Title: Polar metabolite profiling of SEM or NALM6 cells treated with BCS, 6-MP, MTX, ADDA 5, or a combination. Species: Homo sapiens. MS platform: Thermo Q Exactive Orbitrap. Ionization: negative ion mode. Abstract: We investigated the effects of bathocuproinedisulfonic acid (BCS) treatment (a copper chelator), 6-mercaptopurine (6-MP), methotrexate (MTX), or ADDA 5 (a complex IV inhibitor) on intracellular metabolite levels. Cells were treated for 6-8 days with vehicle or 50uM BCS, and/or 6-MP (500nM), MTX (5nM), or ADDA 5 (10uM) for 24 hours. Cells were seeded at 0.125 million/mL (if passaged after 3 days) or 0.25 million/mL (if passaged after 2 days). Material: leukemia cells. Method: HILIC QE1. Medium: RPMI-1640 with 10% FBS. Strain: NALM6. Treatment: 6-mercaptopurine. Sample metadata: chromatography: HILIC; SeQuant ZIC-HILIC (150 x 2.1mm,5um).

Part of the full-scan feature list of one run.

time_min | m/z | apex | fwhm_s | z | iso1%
1.89 | 274.003 | 1.8e7 | 5 | 1 | 9
1.89 | 226.018 | 2.8e8 | 4 | 1 | 9
1.89 | 153.997 | 2.0e8 | 6 | 1 | 6
1.89 | 242.013 | 5.5e7 | 5 | 1 | 10
1.89 | 283.265 | 1.7e7 | 7 | 1 | 17
1.89 | 265.029 | 9.0e6 | 6 | 1 | 10
1.89 | 169.992 | 8.1e6 | 8 | - | -
1.89 | 94.981 | 7.9e6 | 10 | - | -
1.89 | 454.969 | 7.8e6 | 5 | 1 | 20
1.89 | 258.008 | 7.4e6 | 4 | - | -
1.92 | 379.007 | 6.9e8 | 5 | 1 | 17
1.92 | 422.997 | 5.6e8 | 5 | 1 | 19
1.92 | 333.014 | 8.1e7 | 5 | 1 | 14
1.92 | 847.002 | 6.8e7 | 6 | 1 | 39
1.92 | 306.986 | 5.7e7 | 5 | 1 | 11
1.92 | 350.976 | 4.2e7 | 5 | 1 | 15
1.92 | 255.233 | 3.0e7 | 5 | 1 | 14
1.92 | 293.176 | 2.5e7 | 5 | 1 | 19
1.92 | 332.006 | 1.6e7 | 5 | - | -
1.92 | 347.035 | 1.5e7 | 5 | 1 | 15
1.92 | 349.009 | 1.2e7 | 5 | 1 | 15
1.92 | 364.986 | 1.1e7 | 8 | 1 | 14
1.92 | 309.171 | 8.0e6 | 4 | - | -
1.97 | 274.003 | 3.2e7 | 3 | - | -
1.97 | 547.964 | 1.2e7 | 7 | - | -
1.97 | 346.051 | 8.0e6 | 4 | - | -
1.97 | 302.061 | 7.7e6 | 4 | - | -
2.03 | 379.007 | 3.5e8 | 2 | 1 | 17
2.03 | 422.997 | 2.6e8 | 2 | 1 | 19
2.03 | 226.018 | 1.6e8 | 3 | 1 | 8
2.03 | 346.051 | 7.2e7 | 3 | 1 | 15
2.03 | 302.061 | 7.0e7 | 3 | 1 | 14
2.03 | 274.003 | 5.8e7 | 2 | 1 | 8
2.03 | 333.014 | 3.8e7 | 2 | 1 | 15
2.03 | 306.986 | 3.1e7 | 2 | 1 | 11
2.03 | 242.013 | 2.9e7 | 2 | 1 | 11
2.03 | 547.964 | 2.8e7 | 2 | 1 | 24
2.03 | 157.123 | 2.2e7 | 6 | - | -
2.03 | 350.976 | 1.9e7 | 2 | - | -
2.03 | 258.008 | 1.8e7 | 2 | 1 | 9
2.03 | 293.176 | 1.6e7 | 3 | 1 | 18
2.03 | 138.002 | 1.5e7 | 5 | - | -
2.03 | 255.233 | 9.8e6 | 4 | 1 | 15
2.03 | 210.041 | 9.6e6 | 6 | - | -
2.03 | 374.246 | 8.8e6 | 3 | 1 | 28
2.03 | 94.981 | 8.5e6 | 6 | - | -
2.03 | 332.007 | 8.4e6 | 2 | - | -
2.03 | 349.009 | 7.6e6 | 2 | - | -
2.03 | 171.139 | 7.3e6 | 6 | - | -
2.03 | 347.036 | 7.3e6 | 2 | - | -
2.05 | 333.092 | 8.7e6 | 4 | 1 | 21
2.05 | 242.177 | 2.1e7 | 4 | 1 | 14
2.16 | 272.063 | 9.5e6 | 4 | 1 | 14
2.16 | 268.073 | 8.4e6 | 4 | 1 | 12
2.19 | 323.035 | 8.9e6 | 5 | 1 | 11
2.24 | 135.057 | 1.5e9 | 5 | 1 | 8
2.24 | 121.041 | 1.7e8 | 5 | 1 | 7
2.24 | 165.067 | 1.5e8 | 5 | 1 | 9
2.24 | 237.052 | 1.3e8 | 4 | 1 | 10
2.24 | 149.036 | 1.1e8 | 5 | - | -
2.24 | 151.051 | 7.9e7 | 5 | - | -
2.24 | 107.062 | 5.0e7 | 11 | - | -
2.24 | 475.111 | 4.0e7 | 4 | 1 | 22
2.24 | 150.044 | 2.4e7 | 5 | - | -
2.24 | 515.982 | 2.1e7 | 5 | 1 | 28
2.24 | 334.051 | 2.0e7 | 4 | 1 | 15
2.24 | 137.036 | 1.4e7 | 5 | - | -
2.24 | 253.047 | 1.3e7 | 5 | - | -
2.24 | 396.034 | 1.2e7 | 4 | 1 | 19
2.24 | 122.025 | 8.8e6 | 13 | - | -
2.24 | 277.029 | 7.2e6 | 5 | 1 | 16
2.24 | 105.046 | 7.0e6 | 13 | - | -
2.37 | 135.057 | 8.6e8 | 5 | - | -
2.37 | 237.052 | 7.7e7 | 3 | 1 | 11
2.37 | 155.986 | 4.3e7 | 8 | 1 | 6
2.37 | 475.112 | 2.5e7 | 3 | - | -
2.37 | 515.982 | 1.9e7 | 3 | 1 | 24
2.37 | 161.036 | 1.5e7 | 6 | 1 | 9
2.37 | 192.013 | 1.3e7 | 11 | - | -
2.37 | 518.052 | 1.1e7 | 3 | 1 | 25
2.37 | 365.065 | 9.9e6 | 5 | - | -
2.37 | 277.029 | 9.7e6 | 3 | - | -
2.37 | 236.003 | 9.3e6 | 5 | - | -
2.37 | 199.976 | 8.8e6 | 6 | - | -
2.37 | 141.983 | 8.3e6 | 5 | 1 | 6
2.37 | 253.047 | 7.2e6 | 3 | - | -
2.53 | 121.041 | 4.6e7 | 11 | - | -
2.56 | 381.982 | 1.7e8 | 5 | 1 | 14
2.56 | 182.987 | 7.1e7 | 10 | 1 | 6
2.56 | 364.062 | 6.2e7 | 10 | - | -
2.56 | 337.992 | 9.4e6 | 5 | 1 | 11
2.56 | 290.991 | 8.6e6 | 5 | 1 | 11
2.56 | 163.052 | 8.5e6 | 14 | 1 | 8
2.64 | 413.943 | 1.2e7 | 8 | 1 | 15
2.64 | 170.002 | 8.8e6 | 14 | - | -
2.80 | 458.910 | 9.5e7 | 4 | 1 | 17
2.80 | 338.958 | 2.3e7 | 4 | 1 | 10
2.80 | 397.948 | 2.3e7 | 3 | 1 | 18
2.80 | 339.030 | 1.6e7 | 16 | 1 | 15
2.80 | 413.943 | 1.4e7 | 3 | 1 | 19
2.80 | 366.970 | 1.2e7 | 8 | - | -
2.80 | 178.992 | 1.1e7 | 26 | - | -
2.80 | 123.999 | 8.1e6 | 16 | 1 | 7
2.80 | 181.062 | 7.8e6 | 14 | 1 | 8
2.80 | 106.996 | 7.4e6 | 11 | - | -
2.83 | 197.987 | 1.9e8 | 18 | 1 | 8
2.83 | 94.981 | 1.2e7 | 10 | - | -
2.83 | 167.989 | 7.1e6 | 22 | - | -
2.85 | 228.951 | 1.6e7 | 8 | - | -
2.96 | 426.938 | 4.4e8 | 3 | 1 | 16
2.96 | 394.966 | 3.7e8 | 3 | - | -
2.96 | 257.982 | 2.8e8 | 4 | 1 | 13
2.96 | 365.975 | 7.7e7 | 4 | 1 | 13
2.96 | 154.963 | 5.8e7 | 14 | - | -
2.96 | 292.965 | 3.7e7 | 4 | 1 | 11
2.96 | 338.958 | 3.1e7 | 5 | 1 | 14
2.96 | 122.991 | 2.9e7 | 14 | - | -
2.96 | 142.963 | 2.7e7 | 14 | - | -
2.96 | 126.968 | 2.5e7 | 16 | - | -
2.96 | 381.971 | 2.3e7 | 5 | 1 | 17
2.96 | 274.985 | 1.7e7 | 5 | 1 | 15
2.96 | 378.989 | 1.1e7 | 5 | 1 | 16
2.96 | 459.913 | 9.5e6 | 4 | - | -
2.96 | 460.905 | 9.1e6 | 5 | 1 | 18
2.96 | 229.959 | 8.5e6 | 5 | 1 | 6
2.96 | 382.948 | 7.3e6 | 6 | 1 | 11
2.96 | 289.954 | 7.0e6 | 5 | 1 | 10
3.04 | 107.991 | 1.1e7 | 5 | - | -
3.07 | 184.961 | 6.7e7 | 6 | - | -
3.07 | 350.976 | 5.1e7 | 4 | 1 | 14
3.07 | 153.067 | 1.6e7 | 10 | - | -
3.07 | 136.004 | 1.1e7 | 10 | - | -
3.07 | 94.981 | 7.1e6 | 6 | - | -
3.09 | 394.966 | 7.4e8 | 6 | 1 | 17
3.09 | 257.982 | 4.9e8 | 6 | 1 | 13
3.09 | 426.938 | 2.5e8 | 8 | - | -
3.09 | 306.986 | 1.6e8 | 3 | 1 | 12
3.09 | 229.987 | 2.0e7 | 6 | 1 | 12
3.09 | 275.980 | 1.3e7 | 3 | 1 | 8
3.09 | 303.975 | 1.1e7 | 6 | 1 | 14
3.09 | 273.977 | 1.0e7 | 6 | - | -
3.15 | 350.976 | 6.8e7 | 4 | 1 | 16
3.17 | 259.978 | 8.6e7 | 4 | - | -
3.17 | 213.982 | 1.6e7 | 13 | - | -
3.17 | 245.972 | 1.2e7 | 3 | 1 | 6
3.17 | 182.010 | 8.5e6 | 19 | - | -
3.19 | 394.965 | 1.1e9 | 4 | 1 | 17
3.19 | 426.938 | 1.9e8 | 4 | 1 | 16
3.19 | 365.975 | 2.3e7 | 5 | - | -
3.19 | 381.970 | 2.1e7 | 3 | 1 | 15
3.19 | 410.960 | 1.7e7 | 3 | 1 | 14
3.19 | 338.958 | 1.2e7 | 3 | - | -
3.19 | 458.910 | 8.0e6 | 5 | 1 | 16
3.23 | 260.992 | 4.3e7 | 4 | - | -
3.23 | 139.989 | 2.0e7 | 6 | - | -
3.23 | 150.986 | 7.7e6 | 8 | - | -
3.25 | 394.966 | 1.4e9 | 6 | 1 | 17
3.25 | 306.986 | 4.9e8 | 6 | 1 | 12
3.25 | 153.997 | 4.5e8 | 6 | 1 | 7
3.25 | 426.938 | 1.7e8 | 3 | 1 | 15
3.25 | 110.991 | 1.5e8 | 8 | 1 | 6
3.25 | 152.989 | 1.2e8 | 8 | - | -
3.25 | 350.976 | 8.7e7 | 6 | 1 | 13
3.25 | 122.991 | 4.9e7 | 8 | 1 | 6
3.25 | 154.963 | 3.5e7 | 10 | 1 | 6
3.25 | 276.988 | 3.0e7 | 3 | 1 | 6
3.25 | 292.965 | 2.2e7 | 3 | 1 | 12
3.25 | 365.975 | 1.9e7 | 3 | - | -
3.25 | 142.963 | 1.8e7 | 10 | - | -
3.25 | 228.951 | 1.7e7 | 6 | - | -
3.25 | 410.961 | 1.7e7 | 6 | 1 | 15
3.25 | 338.958 | 1.6e7 | 3 | 1 | 14
3.25 | 381.971 | 1.6e7 | 3 | - | -
3.25 | 107.991 | 1.6e7 | 8 | - | -
3.25 | 126.968 | 1.5e7 | 11 | - | -
3.25 | 123.009 | 1.4e7 | 13 | - | -
3.25 | 193.008 | 1.1e7 | 6 | - | -
3.25 | 123.999 | 9.5e6 | 10 | - | -
3.25 | 123.056 | 9.3e6 | 10 | - | -
3.25 | 106.996 | 9.3e6 | 6 | - | -
3.25 | 114.968 | 8.0e6 | 10 | - | -
3.25 | 121.041 | 7.5e6 | 11 | - | -
3.25 | 229.959 | 7.4e6 | 6 | - | -
3.27 | 257.996 | 1.4e7 | 6 | - | -
3.28 | 790.938 | 9.1e7 | 8 | 1 | 34
3.28 | 138.002 | 7.8e6 | 11 | - | -
3.28 | 170.958 | 7.2e6 | 11 | - | -
3.30 | 275.980 | 5.1e7 | 7 | - | -
3.30 | 273.977 | 4.4e7 | 7 | 1 | 8
3.30 | 233.982 | 1.9e7 | 7 | 1 | 15
3.30 | 245.982 | 1.8e7 | 7 | 1 | 7
3.30 | 242.982 | 1.5e7 | 6 | - | -
3.30 | 261.981 | 1.4e7 | 6 | - | -
3.30 | 257.982 | 2.4e9 | 7 | 1 | 14
3.30 | 229.987 | 1.3e8 | 7 | 1 | 10
3.30 | 303.975 | 4.1e7 | 7 | 1 | 12
3.30 | 232.974 | 3.5e7 | 7 | - | -
3.30 | 227.005 | 1.1e7 | 7 | 1 | 15
3.30 | 319.970 | 1.1e7 | 6 | 1 | 10
3.30 | 228.013 | 1.1e7 | 7 | 1 | 10
3.30 | 352.971 | 7.8e6 | 6 | - | -
3.30 | 230.982 | 7.7e6 | 7 | - | -
3.30 | 244.974 | 7.2e6 | 7 | - | -
3.36 | 260.992 | 1.9e8 | 2 | 1 | 13
3.36 | 138.020 | 5.8e7 | 8 | - | -
3.36 | 292.965 | 3.0e7 | 2 | 1 | 10
3.38 | 319.970 | 7.8e6 | 10 | 1 | 21
3.41 | 138.986 | 4.5e8 | 10 | - | -
3.41 | 229.987 | 1.8e8 | 5 | - | -
3.41 | 350.976 | 1.6e8 | 3 | 1 | 13
3.41 | 426.938 | 1.5e8 | 7 | 1 | 13
3.41 | 232.974 | 4.5e7 | 5 | - | -
3.41 | 227.005 | 1.7e7 | 5 | - | -
3.41 | 228.951 | 1.7e7 | 10 | - | -
3.41 | 129.019 | 1.4e7 | 17 | - | -
3.41 | 228.013 | 1.4e7 | 5 | - | -
3.41 | 410.961 | 1.4e7 | 7 | - | -
3.41 | 381.971 | 1.3e7 | 3 | 1 | 13
3.41 | 245.972 | 1.2e7 | 6 | 1 | 8
3.41 | 338.958 | 1.2e7 | 5 | 1 | 10
3.41 | 244.974 | 1.1e7 | 5 | - | -
3.41 | 124.994 | 1.1e7 | 13 | - | -
3.41 | 365.975 | 1.1e7 | 5 | - | -
3.41 | 136.004 | 7.7e6 | 8 | - | -
3.41 | 82.996 | 7.3e6 | 8 | - | -
3.41 | 212.984 | 7.0e6 | 8 | - | -
3.46 | 641.945 | 1.0e7 | 5 | 1 | 23
3.46 | 625.950 | 9.7e6 | 6 | - | -
3.54 | 641.945 | 1.1e7 | 5 | - | -
3.54 | 625.950 | 9.9e6 | 5 | 1 | 24
3.54 | 139.989 | 2.8e7 | 14 | - | -
3.60 | 153.997 | 4.7e8 | 8 | - | -
3.60 | 790.939 | 3.7e8 | 8 | 1 | 36
3.60 | 276.988 | 4.6e7 | 6 | - | -
3.60 | 193.008 | 1.3e7 | 38 | - | -
3.60 | 87.885 | 1.2e7 | 8 | - | -
3.60 | 245.972 | 9.9e6 | 3 | - | -
3.60 | 87.884 | 9.5e6 | 8 | - | -
3.62 | 230.982 | 1.2e7 | 9 | - | -
3.62 | 181.992 | 1.1e7 | 19 | - | -
3.62 | 274.980 | 1.0e7 | 8 | - | -
3.69 | 625.950 | 3.5e7 | 3 | - | -
3.69 | 410.961 | 2.5e7 | 3 | - | -
3.69 | 245.972 | 2.4e7 | 3 | - | -
3.69 | 641.945 | 2.1e7 | 3 | - | -
3.70 | 276.988 | 4.5e7 | 11 | 1 | 8
3.70 | 338.958 | 7.1e6 | 8 | - | -
3.72 | 394.965 | 2.6e9 | 11 | 1 | 16
3.72 | 309.985 | 8.0e6 | 11 | - | -
3.73 | 790.939 | 4.0e8 | 10 | 1 | 34
3.73 | 242.982 | 2.7e7 | 16 | - | -
3.73 | 87.885 | 1.3e7 | 10 | - | -
3.73 | 274.980 | 1.1e7 | 16 | - | -
3.73 | 87.884 | 9.9e6 | 10 | - | -
3.73 | 111.994 | 9.7e6 | 38 | - | -
3.73 | 124.994 | 9.5e6 | 6 | - | -
3.73 | 171.988 | 8.7e6 | 37 | - | -
3.73 | 228.997 | 7.6e6 | 10 | 1 | 26
3.75 | 155.993 | 2.1e7 | 19 | - | -
3.75 | 107.991 | 1.9e7 | 8 | - | -
3.75 | 216.979 | 1.7e7 | 27 | - | -
3.75 | 170.995 | 1.2e7 | 32 | - | -
3.75 | 301.011 | 1.0e7 | 10 | - | -
3.75 | 304.978 | 9.7e6 | 16 | 1 | 13
3.75 | 155.976 | 8.8e6 | 13 | - | -
3.75 | 229.959 | 7.5e6 | 12 | - | -
3.78 | 259.984 | 4.2e8 | 17 | 1 | 8
3.78 | 259.978 | 3.7e8 | 11 | 1 | 13
3.78 | 227.005 | 2.6e7 | 16 | - | -
3.78 | 231.983 | 2.3e7 | 10 | - | -
3.78 | 213.992 | 1.8e7 | 32 | 1 | 14
3.78 | 172.023 | 1.4e7 | 16 | - | -
3.78 | 135.986 | 7.5e6 | 14 | - | -
3.78 | 212.984 | 7.2e6 | 14 | - | -
3.80 | 257.964 | 1.2e7 | 6 | - | -
3.81 | 138.986 | 6.4e8 | 33 | 1 | 6
3.81 | 169.992 | 1.8e8 | 40 | - | -
3.81 | 110.991 | 1.8e8 | 35 | - | -
3.81 | 152.989 | 1.5e8 | 40 | - | -
3.81 | 122.991 | 5.9e7 | 40 | - | -
3.81 | 205.987 | 5.3e7 | 27 | - | -
3.81 | 168.984 | 3.5e7 | 25 | - | -
3.81 | 199.010 | 2.6e7 | 27 | - | -
3.81 | 217.987 | 2.2e7 | 27 | - | -
3.81 | 204.979 | 1.3e7 | 32 | - | -
3.81 | 124.994 | 1.2e7 | 25 | - | -
3.81 | 203.995 | 1.0e7 | 27 | - | -
3.81 | 201.992 | 9.3e6 | 25 | - | -
3.81 | 199.983 | 9.0e6 | 35 | - | -
3.81 | 215.995 | 8.2e6 | 25 | - | -
3.81 | 112.987 | 8.0e6 | 38 | - | -
3.81 | 162.002 | 7.9e6 | 14 | - | -
3.81 | 171.015 | 7.7e6 | 32 | - | -
3.83 | 257.982 | 4.3e9 | 17 | - | -
3.83 | 350.976 | 1.8e8 | 19 | - | -
3.83 | 303.975 | 7.6e7 | 17 | - | -
3.83 | 231.990 | 4.3e7 | 17 | - | -
3.83 | 245.982 | 3.4e7 | 16 | - | -
3.83 | 82.996 | 7.6e6 | 22 | - | -
3.94 | 258.985 | 6.4e8 | 17 | - | -
3.94 | 229.987 | 2.6e8 | 16 | 1 | 12
3.94 | 275.980 | 9.3e7 | 16 | - | -
3.94 | 273.977 | 9.1e7 | 17 | - | -
3.94 | 232.974 | 6.3e7 | 16 | - | -
3.94 | 233.982 | 3.9e7 | 16 | 1 | 14
3.94 | 351.979 | 2.5e7 | 19 | - | -
3.94 | 228.013 | 1.8e7 | 17 | 1 | 15
3.94 | 244.973 | 1.6e7 | 16 | - | -
3.94 | 230.982 | 1.3e7 | 16 | - | -
3.97 | 213.982 | 7.5e6 | 11 | - | -
3.99 | 229.987 | 2.3e8 | 9 | - | -
3.99 | 350.976 | 1.5e8 | 10 | 1 | 14
3.99 | 232.974 | 5.6e7 | 9 | - | -
3.99 | 231.990 | 3.9e7 | 8 | - | -
3.99 | 233.982 | 3.6e7 | 9 | - | -
3.99 | 227.005 | 2.4e7 | 3 | 1 | 10
3.99 | 257.996 | 2.4e7 | 8 | - | -
3.99 | 257.993 | 2.1e7 | 14 | - | -
3.99 | 231.983 | 1.8e7 | 10 | - | -
3.99 | 228.013 | 1.5e7 | 10 | - | -
4.01 | 306.986 | 6.9e8 | 10 | 1 | 12
4.01 | 276.988 | 4.0e7 | 10 | - | -
4.02 | 395.000 | 8.2e6 | 13 | - | -
4.05 | 790.939 | 5.2e8 | 6 | 1 | 34
4.05 | 87.885 | 1.7e7 | 6 | - | -
4.05 | 244.974 | 1.4e7 | 10 | - | -
4.05 | 212.984 | 7.9e6 | 6 | - | -
4.06 | 257.964 | 1.0e7 | 5 | - | -
4.07 | 260.993 | 3.8e7 | 10 | - | -
4.07 | 155.000 | 3.8e7 | 11 | - | -
4.07 | 189.992 | 7.3e6 | 27 | - | -
4.15 | 257.996 | 2.4e7 | 2 | - | -
4.15 | 242.982 | 2.4e7 | 3 | - | -
4.15 | 228.013 | 1.7e7 | 3 | - | -
4.20 | 257.982 | 3.9e9 | 3 | 1 | 13
4.20 | 229.987 | 2.0e8 | 3 | 1 | 11
4.20 | 350.976 | 1.6e8 | 3 | - | -
4.20 | 275.980 | 8.1e7 | 3 | - | -
4.20 | 273.977 | 7.9e7 | 3 | - | -
4.20 | 232.974 | 4.9e7 | 3 | - | -
4.20 | 260.981 | 3.9e7 | 3 | - | -
4.20 | 233.982 | 3.4e7 | 3 | - | -
4.20 | 245.982 | 2.7e7 | 3 | - | -
4.20 | 227.005 | 2.0e7 | 3 | - | -
4.20 | 228.013 | 1.5e7 | 3 | - | -
4.20 | 230.982 | 1.1e7 | 6 | - | -
4.20 | 277.975 | 9.0e6 | 12 | - | -
4.34 | 257.996 | 2.8e7 | 9 | - | -
4.34 | 394.992 | 2.3e7 | 7 | - | -
4.34 | 394.987 | 1.6e7 | 7 | - | -
4.34 | 309.985 | 1.2e7 | 7 | - | -
4.36 | 793.939 | 4.8e7 | 11 | - | -
4.36 | 276.988 | 4.8e7 | 9 | - | -
4.36 | 155.000 | 3.9e7 | 38 | - | -
4.36 | 155.993 | 2.8e7 | 38 | - | -
4.36 | 87.885 | 2.4e7 | 10 | - | -
4.36 | 87.884 | 1.8e7 | 11 | - | -
4.36 | 106.996 | 1.0e7 | 33 | - | -
4.36 | 277.996 | 7.1e6 | 5 | - | -
4.38 | 625.950 | 1.0e7 | 4 | 1 | 31
4.38 | 641.945 | 9.0e6 | 4 | - | -
4.39 | 257.993 | 2.4e7 | 6 | - | -
4.39 | 230.982 | 1.3e7 | 14 | - | -
4.39 | 215.995 | 9.1e6 | 38 | - | -
4.42 | 197.987 | 2.0e8 | 81 | 1 | 7
4.42 | 122.991 | 5.8e7 | 14 | - | -
4.42 | 196.979 | 4.4e7 | 38 | - | -
4.42 | 139.989 | 4.2e7 | 38 | - | -
4.42 | 200.018 | 3.6e7 | 37 | - | -
4.42 | 352.971 | 1.9e7 | 18 | - | -
4.42 | 172.023 | 1.4e7 | 52 | - | -
4.42 | 258.000 | 1.4e7 | 11 | - | -
4.42 | 204.979 | 1.4e7 | 37 | - | -
4.42 | 203.995 | 1.3e7 | 35 | - | -
4.42 | 201.002 | 1.1e7 | 35 | - | -
4.42 | 124.994 | 1.1e7 | 37 | - | -
4.42 | 111.994 | 9.4e6 | 37 | - | -
4.42 | 171.988 | 8.7e6 | 37 | - | -
4.42 | 151.981 | 7.8e6 | 37 | - | -
4.42 | 112.987 | 7.4e6 | 37 | - | -
4.52 | 394.944 | 1.6e7 | 8 | - | -
4.52 | 257.964 | 1.4e7 | 6 | - | -
4.52 | 244.974 | 1.3e7 | 33 | - | -
4.52 | 394.931 | 1.1e7 | 4 | - | -
4.52 | 201.992 | 1.0e7 | 37 | - | -
4.52 | 307.004 | 7.2e6 | 16 | - | -
4.55 | 212.984 | 7.1e6 | 24 | - | -
4.58 | 257.982 | 4.3e9 | 22 | 1 | 14
4.58 | 229.987 | 2.5e8 | 22 | 1 | 11
4.58 | 350.976 | 2.1e8 | 6 | 1 | 13
4.58 | 273.977 | 8.9e7 | 22 | - | -
4.58 | 275.980 | 8.5e7 | 22 | - | -
4.58 | 303.975 | 7.2e7 | 22 | 1 | 15
4.58 | 232.974 | 5.8e7 | 22 | 1 | 7
4.58 | 233.982 | 3.7e7 | 22 | - | -
4.58 | 245.982 | 2.9e7 | 23 | - | -
4.58 | 242.982 | 2.5e7 | 22 | - | -
4.58 | 227.005 | 2.4e7 | 22 | - | -
4.58 | 213.992 | 1.9e7 | 24 | - | -
4.58 | 162.002 | 7.7e6 | 35 | - | -
